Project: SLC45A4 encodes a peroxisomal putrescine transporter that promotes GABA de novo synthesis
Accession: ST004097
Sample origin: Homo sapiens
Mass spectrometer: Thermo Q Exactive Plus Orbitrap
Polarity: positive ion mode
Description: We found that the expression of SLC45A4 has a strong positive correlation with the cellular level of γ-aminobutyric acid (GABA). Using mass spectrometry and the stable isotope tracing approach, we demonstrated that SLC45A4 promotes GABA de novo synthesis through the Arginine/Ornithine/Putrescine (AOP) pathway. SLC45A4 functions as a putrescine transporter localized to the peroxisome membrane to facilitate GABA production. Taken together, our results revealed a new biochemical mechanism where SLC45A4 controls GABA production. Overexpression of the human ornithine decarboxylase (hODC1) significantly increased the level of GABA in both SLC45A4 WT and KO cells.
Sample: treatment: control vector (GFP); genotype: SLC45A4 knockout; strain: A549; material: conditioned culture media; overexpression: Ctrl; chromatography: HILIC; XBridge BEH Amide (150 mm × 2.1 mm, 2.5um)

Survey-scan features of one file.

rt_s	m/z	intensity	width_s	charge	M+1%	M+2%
408	172.133	3.7e4	11	-	-	-
409	167.049	1.0e5	39	-	-	-
409	430.265	4.3e4	3	-	-	-
409	114.067	3.8e4	19	-	-	-
409	163.116	5.2e4	7	-	-	-
409	161.165	4.8e4	50	-	-	-
409	208.118	4.1e4	14	-	-	-
409	271.115	4.0e4	3	-	-	-
409	193.002	4.0e4	25	-	-	-
409	291.972	4.0e4	27	-	-	-
410	159.113	3.8e4	4	-	-	-
410	584.357	4.1e4	13	-	-	-
410	213.153	4.1e4	25	-	-	-
410	124.097	4.0e4	12	-	-	-
411	202.994	1.5e5	41	-	-	-
412	159.970	5.3e4	43	-	-	-
412	205.143	3.8e4	4	-	-	-
412	240.028	5.7e4	19	-	-	-
412	310.222	4.2e4	26	-	-	-
412	124.024	3.8e4	31	-	-	-
412	176.092	6.7e4	13	-	-	-
412	282.118	4.4e4	34	-	-	-
412	113.035	4.1e4	1	-	-	-
412	394.353	3.9e4	5	-	-	-
413	156.088	1.5e5	41	-	-	-
413	225.072	9.9e4	39	-	-	-
413	399.178	7.3e4	29	-	-	-
413	242.053	4.5e4	32	-	-	-
413	119.086	4.2e4	8	-	-	-
413	87.067	9.1e4	39	-	-	-
414	176.997	1.4e5	42	-	-	-
414	206.078	6.9e4	38	-	-	-
414	198.074	4.1e4	3	-	-	-
414	799.766	3.8e4	8	-	-	-
414	99.045	3.7e4	32	-	-	-
414	204.994	5.2e4	41	-	-	-
414	168.077	4.2e4	16	-	-	-
414	163.907	4.2e4	2	-	-	-
414	140.057	3.9e4	19	-	-	-
415	200.005	1.9e5	43	-	-	-
415	139.988	1.5e5	46	-	-	-
415	158.013	7.0e4	37	-	-	-
415	556.885	7.0e4	11	-	-	-
415	539.883	6.4e4	10	-	-	-
415	202.001	6.3e4	40	-	-	-
415	141.983	5.9e4	43	-	-	-
415	615.942	5.8e4	8	-	-	-
415	121.065	4.2e4	67	-	-	-
415	203.092	4.0e4	33	-	-	-
415	595.935	1.1e5	8	-	-	-
415	586.964	7.3e4	6	-	-	-
415	244.264	4.6e4	108	-	-	-
415	207.123	3.9e4	19	-	-	-
415	226.165	4.1e4	33	-	-	-
415	415.278	4.1e4	9	-	-	-
416	139.050	2.0e5	59	-	-	-
416	597.913	1.8e5	10	1	23	-
416	512.896	1.1e5	10	-	-	-
416	495.868	8.1e4	12	-	-	-
416	567.942	8.0e4	10	-	-	-
416	438.379	4.4e4	3	-	-	-
416	191.092	3.8e4	50	-	-	-
416	540.330	3.7e4	8	-	-	-
416	362.226	1.9e5	123	-	-	-
416	573.911	1.8e5	10	1	28	-
416	576.911	1.5e5	7	-	-	-
416	256.014	9.8e4	19	-	-	-
416	361.184	9.1e4	118	-	-	-
416	182.102	9.0e4	15	-	-	-
416	550.915	7.1e4	9	-	-	-
416	428.301	5.7e4	59	-	-	-
416	540.890	5.5e4	9	-	-	-
416	256.024	5.2e4	16	-	-	-
416	392.265	4.9e4	31	-	-	-
416	76.076	4.5e4	72	-	-	-
416	183.062	4.3e4	36	-	-	-
416	218.034	6.7e4	28	-	-	-
416	200.201	4.4e4	14	-	-	-
416	205.143	4.3e4	4	-	-	-
416	185.129	4.3e4	57	-	-	-
417	157.974	1.2e5	40	-	-	-
417	117.030	4.6e4	35	-	-	-
417	100.087	9.5e4	49	-	-	-
417	478.860	6.2e4	10	-	-	-
417	208.133	4.4e4	41	-	-	-
417	650.396	4.0e4	8	-	-	-
417	350.327	3.8e4	8	-	-	-
417	237.134	3.7e4	12	-	-	-
417	406.280	6.9e4	21	-	-	-
418	245.113	1.2e5	8	-	-	-
418	164.029	1.1e5	20	-	-	-
418	141.066	6.0e4	45	-	-	-
418	165.076	5.3e4	15	-	-	-
418	206.129	4.1e4	7	-	-	-
418	230.140	3.9e4	24	-	-	-
418	121.069	7.1e4	19	-	-	-
418	250.995	5.4e4	33	-	-	-
418	126.066	4.8e4	43	-	-	-
418	84.056	3.8e4	35	-	-	-
418	225.196	3.7e4	4	-	-	-
418	210.097	3.7e4	69	-	-	-
418	115.062	9.3e4	40	-	-	-
418	210.019	4.9e4	5	-	-	-
418	167.118	4.6e4	58	-	-	-
418	636.417	3.9e4	6	-	-	-
419	180.087	4.2e4	34	-	-	-
419	282.119	3.9e4	29	-	-	-
419	291.972	3.8e4	4	-	-	-
419	198.185	3.7e4	21	-	-	-
419	74.061	1.4e5	28	-	-	-
419	227.991	7.2e4	9	-	-	-
419	128.071	4.4e4	38	-	-	-
419	179.118	4.1e4	108	-	-	-
419	221.078	4.0e4	35	-	-	-
419	114.067	3.9e4	11	-	-	-
420	160.097	4.9e4	59	-	-	-
421	309.217	4.3e4	52	-	-	-
421	89.048	3.7e4	34	-	-	-
421	149.060	1.8e5	137	-	-	-
421	168.063	4.6e4	7	-	-	-
421	206.067	4.4e4	49	-	-	-
421	437.291	4.3e4	15	-	-	-
422	315.123	1.1e5	66	-	-	-
422	155.964	4.7e4	9	-	-	-
422	206.129	3.9e4	28	-	-	-
422	198.074	3.8e4	19	-	-	-
422	123.085	3.9e4	36	-	-	-
423	130.061	1.2e5	41	-	-	-
423	155.076	4.1e4	40	-	-	-
425	254.005	1.6e5	33	-	-	-
426	180.049	6.0e4	26	-	-	-
428	234.170	1.1e5	41	-	-	-
428	158.067	4.2e4	24	-	-	-
430	347.094	1.7e5	8	-	-	-
430	76.040	7.9e4	13	-	-	-
430	391.058	4.4e4	7	-	-	-
430	369.076	8.1e4	7	-	-	-
430	183.113	4.1e4	18	-	-	-
431	163.983	5.2e4	87	-	-	-
431	269.016	1.3e5	32	-	-	-
431	296.100	6.8e4	92	-	-	-
431	284.134	3.7e4	11	-	-	-
433	230.989	1.3e5	110	-	-	-
433	233.005	3.9e4	21	-	-	-
434	415.278	4.1e4	7	-	-	-
437	249.050	1.2e5	31	-	-	-
438	195.080	3.9e4	8	-	-	-
439	264.061	7.2e4	33	-	-	-
439	226.034	4.7e4	31	-	-	-
439	242.079	1.8e5	125	-	-	-
442	247.034	7.9e4	30	-	-	-
442	232.023	5.5e4	30	-	-	-
444	402.117	4.3e4	27	-	-	-
444	208.118	3.7e4	25	-	-	-
445	111.017	4.0e4	36	-	-	-
445	188.092	4.1e4	27	-	-	-
445	235.154	4.2e4	29	-	-	-
446	205.147	4.0e4	26	-	-	-
447	628.383	5.1e4	10	-	-	-
448	95.025	4.0e4	30	-	-	-
448	139.050	1.4e5	5	-	-	-
448	481.317	4.2e4	2	-	-	-
448	360.223	3.8e4	5	-	-	-
448	158.096	3.8e4	5	-	-	-
449	147.021	1.6e5	3	-	-	-
449	147.135	1.5e5	2	-	-	-
449	564.359	4.3e4	15	-	-	-
449	188.035	1.3e5	13	-	-	-
449	130.002	7.3e4	8	-	-	-
449	173.129	5.0e4	37	-	-	-
449	123.081	3.9e4	114	-	-	-
449	282.118	3.9e4	76	-	-	-
449	438.379	4.4e4	5	-	-	-
449	459.304	4.2e4	13	-	-	-
449	181.134	3.9e4	112	-	-	-
450	420.279	8.0e4	33	-	-	-
450	140.057	6.3e4	27	-	-	-
450	213.160	4.1e4	5	-	-	-
450	227.089	4.1e4	7	-	-	-
450	154.123	3.8e4	3	-	-	-
450	540.330	4.8e4	17	-	-	-
450	156.077	3.9e4	14	-	-	-
450	85.029	3.8e4	2	-	-	-
450	119.086	5.1e4	44	-	-	-
451	290.965	1.9e5	16	-	-	-
451	205.130	1.2e5	11	-	-	-
451	354.113	1.2e5	11	-	-	-
451	459.017	9.5e4	11	-	-	-
451	252.095	8.0e4	8	-	-	-
451	170.056	7.0e4	12	-	-	-
451	331.092	4.8e4	8	-	-	-
451	116.082	4.8e4	14	-	-	-
451	298.150	4.7e4	9	-	-	-
451	437.291	4.2e4	29	-	-	-
451	386.238	4.0e4	7	-	-	-
451	430.265	4.0e4	31	-	-	-
451	214.988	3.8e4	7	-	-	-
451	437.035	1.3e5	10	-	-	-
451	371.047	5.9e4	11	-	-	-
451	293.146	5.2e4	7	-	-	-
